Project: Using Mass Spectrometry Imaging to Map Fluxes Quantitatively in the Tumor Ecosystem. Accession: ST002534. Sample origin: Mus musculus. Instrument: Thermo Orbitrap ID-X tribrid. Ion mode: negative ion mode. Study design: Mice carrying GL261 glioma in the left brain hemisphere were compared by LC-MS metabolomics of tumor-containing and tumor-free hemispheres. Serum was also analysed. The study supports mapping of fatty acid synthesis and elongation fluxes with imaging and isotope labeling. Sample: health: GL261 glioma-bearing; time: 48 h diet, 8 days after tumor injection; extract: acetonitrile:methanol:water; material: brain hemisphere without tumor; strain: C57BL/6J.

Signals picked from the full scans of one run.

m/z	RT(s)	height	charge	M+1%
78.952	431	2.2e3	-	-
156.946	433	1.0e4	-	-
130.998	433	5.9e3	-	-
118.951	433	3.8e3	-	-
719.956	433	3.3e3	-	-
230.115	433	2.6e3	-	-
223.045	433	2.5e3	-	-
140.976	433	1.6e3	-	-
88.040	435	5.7e3	-	-
326.988	435	5.2e3	-	-
161.044	435	4.6e3	-	-
174.956	437	2.1e4	-	-
91.021	437	1.6e4	-	-
334.880	437	1.5e4	-	-
322.045	437	1.5e4	-	-
163.025	437	1.5e4	-	-
394.847	437	1.7e3	-	-
174.946	439	2.9e4	-	-
333.060	439	1.9e4	-	-
89.024	439	1.9e4	-	-
229.012	439	1.6e4	-	-
230.991	439	7.4e3	-	-
72.993	439	4.5e3	-	-
272.934	439	3.6e3	-	-
132.977	439	3.5e3	-	-
238.977	439	3.3e3	-	-
74.025	439	3.2e3	-	-
133.051	439	2.5e3	-	-
198.893	439	2.0e3	-	-
156.946	440	3.1e4	-	-
115.003	440	2.6e4	-	-
71.014	440	2.3e4	-	-
112.052	440	1.7e4	-	-
285.019	440	1.4e4	-	-
135.029	440	1.2e4	-	-
125.024	440	1.1e4	-	-
173.496	440	1.1e4	-	-
216.928	440	9.2e3	-	-
197.895	440	8.9e3	-	-
274.026	440	8.8e3	-	-
314.880	440	8.2e3	-	-
308.993	440	7.5e3	-	-
132.030	440	7.3e3	-	-
314.906	440	5.2e3	-	-
198.918	440	5.1e3	-	-
196.892	440	4.4e3	-	-
194.900	440	4.3e3	-	-
74.991	440	4.1e3	-	-
412.884	440	4.0e3	-	-
255.913	440	3.6e3	-	-
178.884	440	3.3e3	-	-
99.926	440	3.3e3	-	-
356.862	440	2.6e3	-	-
178.951	440	2.6e3	-	-
73.029	440	1.8e3	-	-
132.556	440	1.6e3	-	-
171.006	440	1.5e3	-	-
116.928	442	2.3e4	-	-
320.067	442	2.1e4	-	-
239.077	442	2.1e4	1	9
225.062	442	2.0e4	-	-
87.009	442	1.9e4	-	-
356.999	442	1.3e4	-	-
101.024	442	1.3e4	-	-
126.905	442	8.7e3	-	-
96.960	442	7.9e3	-	-
201.038	442	7.5e3	-	-
75.009	442	7.4e3	-	-
99.009	442	7.2e3	-	-
156.936	442	6.5e3	-	-
435.120	442	6.4e3	-	-
96.977	442	6.2e3	-	-
320.075	442	6.2e3	-	-
141.019	442	6.2e3	-	-
85.029	442	6.1e3	-	-
223.046	442	6.0e3	-	-
316.954	442	6.0e3	-	-
259.971	442	4.5e3	-	-
398.956	442	3.8e3	-	-
93.019	442	3.6e3	-	-
231.099	442	3.5e3	-	-
130.087	442	3.4e3	-	-
147.030	442	3.3e3	-	-
284.022	442	3.3e3	-	-
259.014	442	2.8e3	-	-
256.910	442	2.4e3	-	-
378.981	442	2.4e3	-	-
355.034	442	2.0e3	-	-
159.030	442	1.9e3	-	-
296.870	442	1.7e3	-	-
359.120	444	3.0e4	-	-
367.106	444	1.5e4	-	-
300.979	444	1.1e4	-	-
122.907	444	6.0e3	-	-
283.030	444	4.1e3	-	-
157.123	444	4.1e3	-	-
351.075	444	3.7e3	-	-
221.012	444	3.0e3	-	-
130.051	444	2.7e3	-	-
133.026	444	2.7e3	-	-
80.975	444	2.7e3	-	-
217.989	444	2.7e3	-	-
396.992	444	2.6e3	-	-
91.040	444	2.5e3	-	-
140.917	444	2.4e3	-	-
205.052	444	2.3e3	-	-
245.028	444	2.2e3	-	-
342.057	444	1.9e3	-	-
308.058	444	1.6e3	-	-
194.906	446	2.9e4	-	-
252.924	446	1.6e4	-	-
299.015	446	1.3e4	-	-
278.981	446	1.3e4	-	-
146.046	446	1.2e4	-	-
193.035	446	1.1e4	-	-
560.142	446	1.0e4	1	27
149.009	446	9.0e3	-	-
236.988	446	7.5e3	-	-
261.038	446	6.6e3	-	-
361.007	446	6.4e3	-	-
314.965	446	6.1e3	-	-
395.065	446	5.2e3	-	-
355.010	446	4.6e3	-	-
124.007	446	4.3e3	-	-
175.946	446	3.8e3	-	-
113.024	446	2.6e3	-	-
297.956	446	2.4e3	-	-
279.566	446	2.0e3	-	-
114.020	446	2.0e3	-	-
235.992	446	1.9e3	-	-
416.966	446	1.9e3	-	-
357.947	446	1.8e3	-	-
207.015	448	3.3e4	1	6
234.914	448	2.0e4	-	-
205.035	448	2.0e4	1	7
253.057	448	1.5e4	-	-
128.035	448	1.2e4	-	-
104.043	448	7.4e3	-	-
92.022	448	6.7e3	-	-
154.947	448	5.7e3	-	-
312.891	448	4.8e3	-	-
93.019	448	4.4e3	-	-
145.062	448	3.3e3	-	-
152.986	448	2.9e3	-	-
161.009	448	2.8e3	-	-
263.039	448	2.5e3	-	-
119.035	448	2.3e3	-	-
543.031	448	2.2e3	-	-
336.887	448	2.0e3	-	-
176.944	448	1.9e3	-	-
136.033	448	1.7e3	-	-
79.957	448	1.6e3	-	-
340.971	448	1.6e3	-	-
358.946	448	1.6e3	-	-
149.009	449	2.0e4	-	-
189.052	449	1.9e4	-	-
99.926	449	6.6e3	-	-
83.025	449	5.4e3	-	-
90.028	449	4.3e3	-	-
565.013	449	2.3e3	-	-
662.991	449	2.0e3	-	-
445.040	449	1.9e3	-	-
314.890	449	1.7e3	-	-
242.052	451	8.6e3	-	-
119.035	451	2.7e3	-	-
114.934	451	1.8e3	-	-
467.036	451	1.8e3	-	-
172.958	453	1.4e4	-	-
100.986	453	6.8e3	-	-
75.962	453	6.1e3	-	-
117.929	453	5.3e3	-	-
118.918	453	4.8e3	-	-
158.944	453	2.1e3	-	-
96.009	453	1.9e3	-	-
260.125	453	1.8e3	-	-
289.033	455	3.0e4	1	9
93.001	455	2.7e4	-	-
134.047	455	2.0e4	1	4
168.991	455	1.1e4	-	-
96.977	455	1.0e4	-	-
179.019	455	7.7e3	-	-
154.062	455	5.0e3	-	-
330.902	455	5.0e3	-	-
535.038	455	4.3e3	-	-
144.975	455	3.7e3	-	-
77.970	455	3.6e3	-	-
78.967	455	2.9e3	-	-
246.968	455	2.8e3	-	-
196.929	455	2.8e3	-	-
253.117	455	2.5e3	-	-
444.091	455	2.1e3	-	-
338.989	455	2.0e3	-	-
387.009	455	2.0e3	-	-
367.010	455	1.7e3	-	-
155.947	455	1.7e3	-	-
417.021	455	1.7e3	-	-
115.076	455	1.7e3	-	-
256.896	455	1.6e3	-	-
231.135	457	2.8e4	1	8
193.035	457	2.5e4	1	8
